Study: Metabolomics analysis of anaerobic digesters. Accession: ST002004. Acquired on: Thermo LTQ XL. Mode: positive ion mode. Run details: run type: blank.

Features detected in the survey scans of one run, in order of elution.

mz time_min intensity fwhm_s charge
149.023 0.57 5.9e3 4 -
354.284 0.57 5.3e3 9 -
277.128 0.59 1.5e4 8 -
315.084 0.60 6.9e3 8 -
88.077 0.60 4.5e3 12 -
267.171 0.62 1.1e4 7 -
423.995 0.62 4.8e3 13 -
60.044 0.63 3.5e5 8 -
368.028 0.63 1.2e4 16 -
249.205 0.63 8.0e3 7 -
158.153 0.63 7.0e3 31 -
212.820 0.63 4.9e3 18 -
397.294 0.65 1.1e4 26 -
288.117 0.65 7.1e3 14 -
235.154 0.68 8.0e3 7 -
60.044 0.70 3.7e5 9 -
380.337 0.70 6.1e3 15 -
228.195 0.71 2.6e4 7 -
255.206 0.71 6.3e3 5 -
56.049 0.71 5.5e3 8 -
60.044 0.73 3.2e5 7 -
207.159 0.73 2.3e4 6 -
424.363 0.74 1.0e4 6 -
88.075 0.76 3.6e5 15 1
60.044 0.76 3.5e5 7 -
438.378 0.76 2.5e4 7 1
459.350 0.76 1.4e4 12 -
452.393 0.76 1.1e4 8 -
100.112 0.76 9.1e3 16 -
206.024 0.76 8.0e3 10 -
194.854 0.76 6.5e3 17 -
122.096 0.76 5.9e3 25 -
239.106 0.76 5.8e3 22 -
172.132 0.77 1.1e4 5 -
502.372 0.79 9.8e4 5 1
251.185 0.79 8.0e4 3 -
482.404 0.79 5.9e4 4 -
144.981 0.79 3.5e4 10 -
496.420 0.79 2.8e4 4 -
143.081 0.79 1.7e4 6 -
523.301 0.79 1.6e4 6 -
146.980 0.79 1.3e4 8 -
546.399 0.81 8.1e4 4 1
193.143 0.81 5.8e4 4 -
526.430 0.81 5.8e4 4 -
590.425 0.81 5.5e4 3 -
570.456 0.81 5.4e4 4 -
512.414 0.81 4.8e4 4 -
215.125 0.81 3.0e4 3 -
614.482 0.81 2.7e4 3 -
273.167 0.81 2.6e4 4 -
468.388 0.81 2.4e4 4 -
540.446 0.81 2.1e4 3 -
166.097 0.81 1.8e4 5 -
325.072 0.81 1.4e4 11 -
288.117 0.81 9.5e3 5 -
105.042 0.81 9.2e3 17 -
284.222 0.82 4.7e4 3 -
242.175 0.82 9.3e3 6 -
80.947 0.82 4.7e3 6 -
123.091 0.84 1.8e5 3 1
118.086 0.84 9.2e4 5 -
176.139 0.84 4.3e4 4 -
246.206 0.84 4.3e4 6 -
153.089 0.84 1.3e4 3 -
170.128 0.84 9.6e3 5 -
165.108 0.84 9.4e3 8 -
81.044 0.84 8.1e3 38 -
181.028 0.85 5.1e4 4 -
290.268 0.85 4.8e4 5 -
140.001 0.85 4.6e4 6 -
274.273 0.85 2.4e4 16 -
200.022 0.85 1.9e4 7 -
199.039 0.85 9.4e3 3 -
213.113 0.85 6.7e3 7 -
463.302 0.85 6.2e3 7 -
95.024 0.85 6.1e3 15 -
60.044 0.87 3.5e5 9 -
242.284 0.87 2.7e5 6 1
358.367 0.87 4.6e4 8 1
124.086 0.87 2.5e4 10 -
192.141 0.87 1.3e4 9 -
261.130 0.87 7.9e3 6 -
82.970 0.87 7.4e3 6 -
204.141 0.87 4.7e3 7 -
356.352 0.88 2.3e4 10 1
163.132 0.88 6.6e3 12 -
274.237 0.88 5.2e3 7 -
330.336 0.90 4.6e4 9 1
268.097 0.90 1.4e4 38 -
277.104 0.90 6.9e3 5 -
56.049 0.90 5.8e3 19 -
196.952 0.90 5.2e3 6 -
101.070 0.91 1.2e5 10 -
316.321 0.91 5.4e3 17 -
247.210 0.91 5.1e3 9 -
302.305 0.94 4.1e4 10 1
328.320 0.94 3.1e4 12 1
419.276 0.94 1.3e4 11 -
411.321 0.94 6.9e3 14 -
408.368 0.94 6.8e3 11 -
202.969 0.94 5.8e3 11 -
399.358 0.94 5.8e3 13 -
425.021 0.96 6.7e3 7 -
141.912 0.96 4.8e3 8 -
104.992 0.97 9.0e4 7 -
120.966 0.97 6.3e4 6 -
96.921 0.97 4.1e4 8 -
136.940 0.97 3.0e4 9 -
398.002 0.97 2.5e4 11 -
372.347 0.97 2.4e4 15 1
114.892 0.97 2.1e4 12 -
382.028 0.97 1.8e4 8 -
98.918 0.97 9.9e3 8 -
186.995 0.97 9.3e3 7 -
264.952 0.97 6.5e3 9 -
95.060 0.97 5.9e3 22 -
186.828 0.97 4.7e3 6 -
166.097 0.97 4.4e3 7 -
308.095 0.99 7.7e4 16 1
139.914 0.99 4.0e4 10 -
609.175 0.99 1.2e4 19 -
399.999 0.99 1.0e4 9 -
153.063 0.99 9.2e3 11 -
169.037 0.99 5.7e3 14 -
354.285 0.99 5.3e3 17 -
60.057 0.99 4.8e3 13 -
112.895 1.01 1.0e5 9 -
123.091 1.01 3.4e4 7 -
553.208 1.01 1.2e4 5 -
370.331 1.01 8.1e3 19 -
593.202 1.01 6.6e3 12 -
239.106 1.01 5.1e3 31 -
409.046 1.01 4.8e3 7 -
88.075 1.02 3.4e5 6 -
182.948 1.02 3.2e4 9 -
166.974 1.02 1.8e4 7 -
123.940 1.02 1.8e4 13 -
152.959 1.02 1.5e4 6 -
168.933 1.02 1.3e4 6 -
571.219 1.02 8.7e3 18 -
80.947 1.02 6.9e3 7 -
289.113 1.02 6.9e3 36 -
111.066 1.04 3.6e4 16 -
173.078 1.04 2.2e4 25 -
168.122 1.04 1.2e4 5 -
288.117 1.04 1.2e4 15 -
286.103 1.04 6.9e3 19 -
286.098 1.04 6.5e3 6 -
146.093 1.04 6.5e3 15 -
213.847 1.04 5.8e3 10 -
111.066 1.05 4.0e4 78 -
189.052 1.05 3.7e4 16 -
268.103 1.05 1.9e4 21 -
286.122 1.05 1.7e4 15 -
100.112 1.05 6.7e3 14 -
131.081 1.05 6.2e3 16 -
107.966 1.05 5.5e3 20 -
384.026 1.05 5.3e3 10 -
309.099 1.05 5.0e3 8 -
215.125 1.05 4.7e3 17 -
286.120 1.07 1.4e4 26 -
217.104 1.08 2.6e4 42 -
286.106 1.08 1.6e4 19 -
325.072 1.11 1.6e4 23 -
268.098 1.13 1.4e4 10 -
198.922 1.13 1.1e4 12 -
122.096 1.13 5.9e3 9 -
210.993 1.13 4.7e3 20 -
88.075 1.16 3.6e5 7 1
60.044 1.16 2.5e5 7 -
165.113 1.16 1.1e4 16 -
136.061 1.16 9.0e3 20 -
375.250 1.16 4.9e3 19 -
105.042 1.18 2.2e4 5 -
152.959 1.18 1.4e4 15 -
391.224 1.18 8.8e3 24 -
158.153 1.18 6.3e3 6 -
69.044 1.18 5.4e3 31 -
269.101 1.18 5.3e3 10 -
80.947 1.18 4.6e3 8 -
168.122 1.19 3.5e4 29 -
397.294 1.21 1.0e4 14 -
194.854 1.22 9.4e3 15 -
368.028 1.22 9.4e3 7 -
286.123 1.24 1.2e4 8 -
95.024 1.27 5.0e3 34 -
114.893 1.29 4.6e3 8 -
151.096 1.30 9.1e4 29 1
286.108 1.30 1.7e4 30 -
60.044 1.32 3.3e5 6 -
67.029 1.32 5.4e3 15 -
136.062 1.32 5.2e3 8 -
233.078 1.33 1.9e4 38 -
206.024 1.33 5.2e3 10 -
95.060 1.33 5.1e3 20 -
88.075 1.35 3.5e5 11 -
496.420 1.35 7.1e3 16 -
354.285 1.35 4.5e3 29 -
96.921 1.36 9.4e3 17 -
